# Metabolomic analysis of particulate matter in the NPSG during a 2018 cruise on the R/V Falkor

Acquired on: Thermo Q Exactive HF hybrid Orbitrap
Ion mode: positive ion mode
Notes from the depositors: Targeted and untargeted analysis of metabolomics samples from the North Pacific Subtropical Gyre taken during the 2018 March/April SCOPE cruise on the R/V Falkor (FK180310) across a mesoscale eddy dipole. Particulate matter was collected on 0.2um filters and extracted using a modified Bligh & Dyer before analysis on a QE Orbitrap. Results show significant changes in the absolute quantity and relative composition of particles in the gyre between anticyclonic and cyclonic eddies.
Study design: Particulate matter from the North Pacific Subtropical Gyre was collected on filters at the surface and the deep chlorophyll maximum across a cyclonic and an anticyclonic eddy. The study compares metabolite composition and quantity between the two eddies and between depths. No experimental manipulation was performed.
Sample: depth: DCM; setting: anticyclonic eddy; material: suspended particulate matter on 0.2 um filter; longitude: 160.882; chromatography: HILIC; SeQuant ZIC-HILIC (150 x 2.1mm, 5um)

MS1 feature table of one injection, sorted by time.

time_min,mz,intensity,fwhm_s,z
19.58,216.086,7.3e4,234,-
19.58,90.977,6.9e4,16,-
19.58,327.178,6.2e4,8,-
19.59,294.952,2.0e5,34,-
19.59,482.842,1.6e5,35,-
19.59,120.941,7.5e4,16,-
19.59,83.038,6.7e4,17,-
19.59,235.850,6.2e4,7,-
19.61,334.865,2.5e5,30,-
19.61,141.001,1.0e5,14,-
19.61,656.833,1.0e5,4,-
19.61,84.056,9.8e4,131,-
19.61,148.967,9.0e4,25,-
19.61,297.131,6.9e4,10,-
19.62,637.782,1.9e5,15,-
19.62,128.845,1.4e5,21,-
19.62,121.966,1.3e5,21,-
19.62,677.775,1.2e5,30,-
19.62,253.142,9.1e4,8,-
19.62,90.092,7.0e4,397,-
19.62,95.049,6.9e4,10,-
19.62,269.035,6.7e4,6,-
19.64,266.929,2.7e5,40,-
19.64,442.863,2.4e5,29,-
19.64,90.526,1.3e5,17,-
19.64,158.027,1.2e5,20,-
19.64,675.841,9.6e4,5,-
19.65,440.829,2.4e5,24,-
19.65,425.853,1.8e5,63,-
19.65,85.077,1.4e5,148,-
19.65,313.996,8.6e4,20,-
19.65,195.138,6.5e4,11,-
19.65,233.991,6.2e4,6,-
19.65,594.833,5.8e4,7,-
19.67,292.876,2.7e5,29,-
19.67,215.093,1.9e5,307,-
19.67,128.877,1.8e5,7,-
19.67,571.346,1.3e5,9,-
19.67,334.898,1.3e5,45,-
19.67,591.358,1.2e5,5,-
19.67,283.115,1.1e5,20,-
19.67,83.536,1.0e5,14,-
19.67,360.896,9.5e4,16,-
19.67,229.950,9.2e4,28,-
19.67,186.912,8.8e4,20,-
19.67,124.038,7.1e4,5,-
19.68,638.779,1.8e5,25,-
19.68,393.864,1.5e5,18,-
19.68,129.062,1.5e5,13,-
19.68,227.971,1.1e5,14,-
19.68,267.121,1.1e5,22,-
19.68,188.949,1.0e5,14,-
19.68,125.082,9.6e4,17,-
19.68,84.912,8.3e4,11,-
19.68,142.967,8.2e4,16,-
19.70,64.987,8.7e4,22,-
19.70,709.781,7.0e4,5,-
19.71,60.056,1.0e5,111,-
19.71,374.891,9.5e4,6,-
19.71,90.977,8.5e4,7,-
19.71,870.703,7.8e4,10,-
19.73,94.546,3.0e5,14,-
19.73,254.932,1.7e5,55,-
19.73,226.905,1.3e5,23,-
19.74,103.051,1.0e5,22,-
19.76,237.110,1.0e5,22,-
19.76,119.090,9.2e4,541,-
19.76,253.932,8.7e4,17,-
19.76,294.874,8.4e4,30,-
19.76,86.061,8.1e4,8,-
19.76,114.111,7.1e4,6,-
19.76,531.321,6.4e4,7,-
19.77,332.869,1.6e5,28,-
19.77,227.296,1.4e5,16,-
19.77,202.917,9.1e4,5,-
19.77,91.543,6.1e4,14,-
19.79,214.939,2.2e5,43,-
19.79,454.843,1.7e5,44,-
19.79,488.832,1.7e5,15,-
19.79,333.902,1.5e5,37,-
19.79,236.072,1.0e5,21,-
19.79,542.317,9.9e4,11,-
19.79,761.792,7.8e4,15,-
19.79,145.985,7.4e4,8,-
19.79,327.141,7.2e4,8,-
19.80,129.333,2.8e5,22,-
19.80,438.865,2.1e5,75,-
19.80,780.837,1.2e5,8,-
19.80,655.331,1.1e5,10,-
19.83,129.031,2.5e5,15,-
19.83,762.764,9.7e4,9,-
19.83,84.964,8.7e4,9,-
19.85,855.765,1.4e5,5,-
19.85,131.118,7.7e4,9,-
19.86,532.814,2.8e5,44,-
19.86,254.913,1.5e5,12,-
19.86,885.294,1.3e5,6,-
19.86,792.292,9.8e4,7,-
19.86,529.355,9.3e4,12,-
19.88,60.064,1.2e5,13,-
19.89,111.040,1.7e5,8,-
19.89,866.759,1.5e5,16,-
19.89,604.317,1.0e5,6,-
19.89,253.932,9.9e4,6,-
19.89,237.110,9.6e4,11,-
19.91,311.146,1.0e5,28,-
19.91,239.126,8.1e4,5,-
19.92,613.339,1.7e5,12,-
19.94,812.803,1.6e5,13,-
19.94,391.284,9.2e4,7,-
19.94,89.108,8.9e4,8,-
19.95,544.829,1.9e5,55,-
19.95,227.300,1.7e5,14,-
19.95,128.876,1.6e5,24,-
19.95,854.795,1.4e5,17,-
19.95,115.076,8.1e4,7,-
19.97,275.940,1.4e5,20,-
19.97,697.822,1.4e5,12,-
19.97,226.905,1.0e5,18,-
19.98,895.785,2.1e5,13,-
19.98,647.780,1.8e5,12,-
19.98,352.876,1.4e5,16,-
19.98,348.878,1.3e5,12,-
19.98,310.880,1.1e5,16,-
19.98,863.816,1.0e5,16,-
19.98,75.056,1.0e5,5,-
19.99,625.796,2.5e5,18,-
19.99,748.332,1.5e5,15,-
20.01,152.128,2.1e5,331,-
20.01,602.849,1.2e5,11,-
20.02,695.788,1.4e5,14,-
20.02,311.146,9.8e4,5,-
20.02,269.136,8.8e4,8,-
20.04,426.850,1.8e5,20,-
20.04,398.847,1.6e5,26,-
20.04,510.852,1.6e5,22,-
20.04,168.066,1.2e5,14,-
20.04,540.347,1.0e5,4,-
20.07,892.782,1.2e5,9,-
20.07,852.763,1.0e5,7,-
20.08,142.052,1.1e5,9,-
20.11,160.901,2.6e5,36,-
20.11,610.804,1.7e5,5,-
20.11,547.833,1.6e5,18,-
20.11,834.286,1.5e5,11,-
20.11,128.817,1.2e5,37,-
20.11,89.060,1.0e5,4,-
20.13,642.808,2.2e5,6,-
20.13,751.774,2.0e5,22,-
20.13,290.910,1.6e5,33,-
20.13,768.780,1.6e5,5,-
20.13,516.833,1.4e5,15,-
20.13,569.813,1.1e5,12,-
20.13,333.902,1.0e5,4,-
20.14,306.858,2.0e5,18,-
20.14,455.846,1.8e5,4,-
20.14,560.358,1.7e5,9,-
20.14,692.750,1.6e5,39,-
20.14,275.940,1.5e5,5,-
20.14,740.817,1.4e5,32,-
20.14,116.071,1.3e5,10,-
20.14,139.095,9.3e4,5,-
20.16,444.855,2.6e5,22,-
20.16,358.854,2.1e5,62,-
20.16,810.770,1.6e5,4,-
20.16,209.942,1.3e5,11,-
20.16,194.118,1.2e5,13,-
20.17,227.296,1.9e5,7,-
20.17,145.931,1.8e5,42,-
20.17,231.116,1.8e5,14,-
20.17,666.320,1.8e5,25,-
20.17,357.860,1.7e5,14,-
20.17,780.713,1.6e5,53,-
20.17,824.764,1.5e5,27,-
20.17,708.311,1.5e5,4,-
20.17,677.312,1.3e5,14,-
20.17,820.730,1.3e5,25,-
20.17,697.821,1.2e5,5,-
20.19,586.784,2.8e5,44,-
20.19,374.892,2.1e5,44,-
20.19,505.841,2.0e5,26,-
20.19,372.830,1.7e5,16,-
20.19,382.867,1.6e5,38,-
20.19,725.818,1.3e5,12,-
20.19,412.823,1.2e5,15,-
20.19,778.794,1.1e5,16,-
20.19,234.077,1.1e5,8,-
20.19,426.851,1.1e5,8,-
20.19,229.950,1.0e5,10,-
20.20,736.748,2.7e5,50,-
20.20,571.811,2.2e5,56,-
20.20,776.765,1.6e5,51,-
20.20,851.793,1.5e5,9,-
20.20,717.769,1.3e5,13,-
20.20,837.727,1.1e5,17,-
20.22,94.930,2.0e5,25,-
20.22,536.842,1.6e5,42,-
20.22,652.826,1.3e5,7,-
20.22,877.748,1.1e5,7,-
20.23,186.918,2.0e5,54,-
